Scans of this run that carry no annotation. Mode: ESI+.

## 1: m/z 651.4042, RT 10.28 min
**+++ (above 30% of base peak)** 651.4023 523.4469
**++ (10-30%)** 524.4478 142.9123 125.9082
**+ (below 10%)** 617.3648 618.3632 525.4504 571.4442 80.9135

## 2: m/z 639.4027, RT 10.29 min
**+++ (above 30% of base peak)** 639.4032
**+ (below 10%)** 637.3710 636.4084 142.9128 559.4383 557.3889 237.0651 560.4357 158.9423 209.0570

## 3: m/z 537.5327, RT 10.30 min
**+++ (above 30% of base peak)** 282.2658
**++ (10-30%)** 299.2933 283.2682 281.2813
**+ (below 10%)** 300.2969 537.5311 381.7977 426.7915 535.3213

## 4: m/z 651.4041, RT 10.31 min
**+++ (above 30% of base peak)** 651.4031 142.9119
**++ (10-30%)** 617.3608 523.4456
**+ (below 10%)** 524.4462 125.9078 648.4322 649.4326 618.3691 525.4581

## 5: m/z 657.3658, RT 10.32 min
**+++ (above 30% of base peak)** 142.9126 655.3537 657.3639
**++ (10-30%)** 621.3892 125.9074
**+ (below 10%)** 622.3943 654.3374 144.9091 654.4160 619.3678

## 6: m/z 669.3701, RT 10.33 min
**+++ (above 30% of base peak)** 142.9129 637.3854 669.3731
**++ (10-30%)** 355.0583 634.3943 667.3553 633.3846
**+ (below 10%)** 80.9126 356.0604 223.0439

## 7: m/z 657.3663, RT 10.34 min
**+++ (above 30% of base peak)** 142.9125 655.3530 657.3642
**++ (10-30%)** 621.3882 125.9075 622.3947
**+ (below 10%)** 618.3672 654.4205 160.9244 619.3793

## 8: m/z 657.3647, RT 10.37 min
**+++ (above 30% of base peak)** 142.9119 655.3505 657.3628
**++ (10-30%)** 621.3917 125.9078 622.3972
**+ (below 10%)** 80.9127 82.9096 618.3694 654.3395

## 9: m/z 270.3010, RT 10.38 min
**+++ (above 30% of base peak)** 270.3010 186.1996
**++ (10-30%)** 226.2363
**+ (below 10%)** 187.2045 184.1895 227.2381 268.2448

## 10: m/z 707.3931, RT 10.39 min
**+++ (above 30% of base peak)** 639.4024 640.4086
**++ (10-30%)** 641.4092 142.9123 621.3928
**+ (below 10%)** 670.3713 663.4543 669.3718 607.3917 551.3288

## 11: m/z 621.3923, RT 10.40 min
**+++ (above 30% of base peak)** 621.3917 142.9124
**+ (below 10%)** 540.0024 160.9263 144.9090 477.9858 475.9871 558.0166 393.9652 413.9709

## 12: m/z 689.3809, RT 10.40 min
**+++ (above 30% of base peak)** 621.3915 622.3954
**++ (10-30%)** 142.9126 623.3989
**+ (below 10%)** 686.4367 624.4086

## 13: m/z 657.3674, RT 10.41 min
**+++ (above 30% of base peak)** 142.9131 655.3549 657.3626 621.3918
**++ (10-30%)** 125.9072
**+ (below 10%)** 622.3959 80.9126 160.9244 619.3770 654.4247

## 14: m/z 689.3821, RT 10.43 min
**+++ (above 30% of base peak)** 621.3917 622.3959 142.9123
**++ (10-30%)** 623.3948
**+ (below 10%)** 686.4412 624.4070 687.4389 655.3430

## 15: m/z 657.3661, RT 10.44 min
**+++ (above 30% of base peak)** 655.3549 657.3646 142.9124
**++ (10-30%)** 621.3923 125.9071 126.9159
**+ (below 10%)** 622.3992 654.4301 80.9129 619.3829

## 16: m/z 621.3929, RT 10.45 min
**+++ (above 30% of base peak)** 621.3926 142.9128
**++ (10-30%)** 540.0040
**+ (below 10%)** 477.9840 558.0176 393.9649 144.9078 475.9842 160.9221 455.9890

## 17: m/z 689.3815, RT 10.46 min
**+++ (above 30% of base peak)** 621.3934 622.3970
**++ (10-30%)** 623.4073 142.9124
**+ (below 10%)** 686.4414 624.4012 687.3842 687.4410 655.3537 625.3935

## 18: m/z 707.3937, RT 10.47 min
**+++ (above 30% of base peak)** 639.4039 640.4054
**++ (10-30%)** 641.4114
**+ (below 10%)** 607.3876 551.3315 642.4087 495.2561 636.4106 663.4579 142.9126

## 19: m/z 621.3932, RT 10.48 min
**+++ (above 30% of base peak)** 621.3928 142.9125
**++ (10-30%)** 540.0057
**+ (below 10%)** 477.9846 558.0116 455.9789 475.9915 393.9637 331.9430 561.3910

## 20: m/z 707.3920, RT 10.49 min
**+++ (above 30% of base peak)** 639.4034 640.4084
**++ (10-30%)** 641.4111
**+ (below 10%)** 663.4585 642.4075 551.3322 142.9146 607.3927 495.2638 705.3465

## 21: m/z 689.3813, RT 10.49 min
**+++ (above 30% of base peak)** 621.3934 622.3957 623.4059 142.9140
**++ (10-30%)** 686.4432
**+ (below 10%)** 624.4053 687.4313 655.3417 561.3962 653.3483

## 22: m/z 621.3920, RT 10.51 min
**+++ (above 30% of base peak)** 621.3926 142.9130
**++ (10-30%)** 540.0066
**+ (below 10%)** 477.9815 558.0114 393.9568 561.3884 475.9887 160.9290 415.9693

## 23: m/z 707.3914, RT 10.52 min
**+++ (above 30% of base peak)** 639.4030 640.4077
**++ (10-30%)** 641.4117
**+ (below 10%)** 142.9124 642.4131 636.4128 551.3297 663.4498 621.3947

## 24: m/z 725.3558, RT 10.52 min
**+++ (above 30% of base peak)** 657.3661 655.3542 142.9121 656.3586 658.3667 659.3666
**++ (10-30%)** 685.4384 621.3911 622.3920 660.3649

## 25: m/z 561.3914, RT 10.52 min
**+++ (above 30% of base peak)** 559.5160 561.3895 142.9122
**++ (10-30%)** 559.3831
**+ (below 10%)** 559.1337

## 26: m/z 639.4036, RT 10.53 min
**+++ (above 30% of base peak)** 639.4037
**+ (below 10%)** 636.4150 142.9121 637.4064 559.4473 560.4529

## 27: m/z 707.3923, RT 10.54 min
**+++ (above 30% of base peak)** 639.4036 640.4077
**++ (10-30%)** 641.4102
**+ (below 10%)** 142.9126 642.4143 636.4085 637.3990 607.3861 551.3290

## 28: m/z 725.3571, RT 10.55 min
**+++ (above 30% of base peak)** 657.3679 142.9126 658.3719
**++ (10-30%)** 659.3687 621.3953 655.3546 685.4388 656.3570
**+ (below 10%)** 660.3757 686.4365

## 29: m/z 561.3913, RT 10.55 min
**+++ (above 30% of base peak)** 561.3903 559.5147 142.9130
**++ (10-30%)** 559.3769
**+ (below 10%)** 559.1275 144.9098 158.9341 90.9465

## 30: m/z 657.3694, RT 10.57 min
**+++ (above 30% of base peak)** 142.9119 657.3680 621.3912
**++ (10-30%)** 622.3989 655.3553
**+ (below 10%)** 144.9069 623.3897 654.4249 80.9124 125.9085

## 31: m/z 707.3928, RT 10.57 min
**+++ (above 30% of base peak)** 639.4038 640.4091
**++ (10-30%)** 641.4131
**+ (below 10%)** 142.9143 636.4125 495.2644 663.4552 705.3506 607.3914 637.4105

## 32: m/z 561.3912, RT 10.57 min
**+++ (above 30% of base peak)** 561.3884 559.5168 142.9116
**++ (10-30%)** 559.3781
**+ (below 10%)** 559.1324 158.9397 160.9330 222.9573

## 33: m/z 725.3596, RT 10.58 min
**+++ (above 30% of base peak)** 657.3696 142.9122 659.3691 658.3721 621.3907
**++ (10-30%)** 685.4363 660.3669 655.3547 639.4062
**+ (below 10%)** 80.9145

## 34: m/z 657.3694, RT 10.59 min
**+++ (above 30% of base peak)** 142.9132 657.3699 621.3915
**+ (below 10%)** 655.3520 622.3909 144.9081 654.4274 80.9138 82.9108 655.4202

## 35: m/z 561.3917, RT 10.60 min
**+++ (above 30% of base peak)** 559.5163 561.3914 142.9130
**++ (10-30%)** 559.3734 559.1271
**+ (below 10%)** 158.9407 559.4392 226.9308 126.9146 160.9210

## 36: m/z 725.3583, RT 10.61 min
**+++ (above 30% of base peak)** 657.3707 142.9122 659.3694
**++ (10-30%)** 685.4382 658.3720 660.3701 686.4410 621.3959
**+ (below 10%)** 639.3991 655.3551

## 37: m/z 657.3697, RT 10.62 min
**+++ (above 30% of base peak)** 142.9121 657.3685 621.3930
**++ (10-30%)** 622.3971 655.3646 654.4330
**+ (below 10%)** 655.4297 144.9073 160.9271 80.9123

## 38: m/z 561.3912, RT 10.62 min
**+++ (above 30% of base peak)** 561.3903 559.5163 142.9127
**++ (10-30%)** 559.1237
**+ (below 10%)** 559.3793 158.9392 90.9438 144.9072 226.9290 143.9128

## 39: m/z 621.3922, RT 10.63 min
**+++ (above 30% of base peak)** 142.9128 621.3932 540.0040
**++ (10-30%)** 558.0198 477.9885 393.9596 455.9850 475.9905
**+ (below 10%)** 289.9340 561.3884

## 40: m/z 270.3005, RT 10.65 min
**+++ (above 30% of base peak)** 270.3004 186.2001
**++ (10-30%)** 226.2336 102.0962
**+ (below 10%)** 187.2059 109.0757 156.1502

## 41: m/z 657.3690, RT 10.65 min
**+++ (above 30% of base peak)** 142.9132 657.3700 621.3932
**++ (10-30%)** 654.4236 622.4003 623.4108
**+ (below 10%)** 160.9277 655.4291 237.0604 655.3515

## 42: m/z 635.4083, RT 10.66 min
**+++ (above 30% of base peak)** 635.4088 142.9127
**++ (10-30%)** 633.1495 537.4631 226.9341
**+ (below 10%)** 158.9404 633.4280 539.4682 261.0194 90.9399

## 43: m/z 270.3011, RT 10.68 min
**+++ (above 30% of base peak)** 270.3010 186.1994
**++ (10-30%)** 226.2376
**+ (below 10%)** 227.2336 184.1876 132.9570 230.1272

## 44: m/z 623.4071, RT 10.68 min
**+++ (above 30% of base peak)** 623.4069 142.9121 540.0029 621.3907
**++ (10-30%)** 477.9861 558.0162 415.9626 541.0119
**+ (below 10%)** 289.9308 475.9949

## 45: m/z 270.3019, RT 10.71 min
**+++ (above 30% of base peak)** 270.3011 186.2000
**++ (10-30%)** 226.2334
**+ (below 10%)** 184.1807 142.1335 227.2410 204.0453 86.0601 102.0966 102.9830

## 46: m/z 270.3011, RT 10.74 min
**+++ (above 30% of base peak)** 270.3016 186.2010
**++ (10-30%)** 226.2348
**+ (below 10%)** 102.0961 184.1876

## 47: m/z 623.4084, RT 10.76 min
**+++ (above 30% of base peak)** 623.4095 142.9124 621.3925 540.0025
**++ (10-30%)** 558.0170 477.9869 475.9927 415.9633 393.9607 331.9433

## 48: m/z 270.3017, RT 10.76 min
**+++ (above 30% of base peak)** 270.3003
**++ (10-30%)** 186.1999 226.2341
**+ (below 10%)** 102.0962 187.2030 230.1258 227.2396

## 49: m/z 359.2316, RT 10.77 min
**+++ (above 30% of base peak)** 359.2305
**++ (10-30%)** 90.9455
**+ (below 10%)** 158.9415 357.1940 156.9610

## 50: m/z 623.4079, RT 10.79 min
**+++ (above 30% of base peak)** 623.4064 142.9129 540.0052 621.3897
**++ (10-30%)** 477.9839 558.0165 475.9870 455.9812
**+ (below 10%)** 393.9710 541.0067

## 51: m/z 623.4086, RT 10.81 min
**+++ (above 30% of base peak)** 623.4083 142.9124 540.0032 621.3928
**++ (10-30%)** 393.9656 477.9868 558.0113 160.9235
**+ (below 10%)** 475.9925 541.0052

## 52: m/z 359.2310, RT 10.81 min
**+++ (above 30% of base peak)** 359.2302
**++ (10-30%)** 90.9455
**+ (below 10%)** 226.9325 313.1840

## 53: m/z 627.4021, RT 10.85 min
**+++ (above 30% of base peak)** 627.4022
**++ (10-30%)** 624.4105
**+ (below 10%)** 142.9129 625.4075 624.0317 223.0424 355.0645 226.9343 144.9075 561.3743

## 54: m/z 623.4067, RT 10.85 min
**+++ (above 30% of base peak)** 623.4082 142.9130 539.9981 621.3888
**++ (10-30%)** 558.0167 477.9878 475.9850 393.9586
**+ (below 10%)** 351.9484 226.9345

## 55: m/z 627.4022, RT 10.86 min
**+++ (above 30% of base peak)** 627.4030
**++ (10-30%)** 624.4122
**+ (below 10%)** 625.4118 142.9130 561.3885 226.9332 355.0561 624.0372 284.9951 357.0607

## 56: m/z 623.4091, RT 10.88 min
**+++ (above 30% of base peak)** 623.4086 142.9128 621.3901 540.0031
**++ (10-30%)** 477.9831 558.0145
**+ (below 10%)** 413.9707 393.9590 475.9885 415.9649

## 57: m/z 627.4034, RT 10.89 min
**+++ (above 30% of base peak)** 627.4048
**++ (10-30%)** 624.4069 142.9129
**+ (below 10%)** 625.4050 624.0368 547.4484 623.3981 164.8974 356.0567 625.3043

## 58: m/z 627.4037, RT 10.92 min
**+++ (above 30% of base peak)** 627.4008
**++ (10-30%)** 624.4125 142.9118 625.4077
**+ (below 10%)** 355.0575 226.9349 561.4001 559.1326 625.3079 223.0424

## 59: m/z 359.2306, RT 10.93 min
**+++ (above 30% of base peak)** 359.2305
**++ (10-30%)** 90.9421
**+ (below 10%)** 177.0641 226.9326 357.1965 158.9389

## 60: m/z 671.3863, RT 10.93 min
**+++ (above 30% of base peak)** 142.9123 671.3841 635.4077
**++ (10-30%)** 636.4126
**+ (below 10%)** 588.4695 80.9115 600.3934 669.3464 226.9356 637.4216

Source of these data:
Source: Cyanobacteria
Acquired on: maXis
Method: C18 reversed phase, ESI, maXis Q-TOF
Data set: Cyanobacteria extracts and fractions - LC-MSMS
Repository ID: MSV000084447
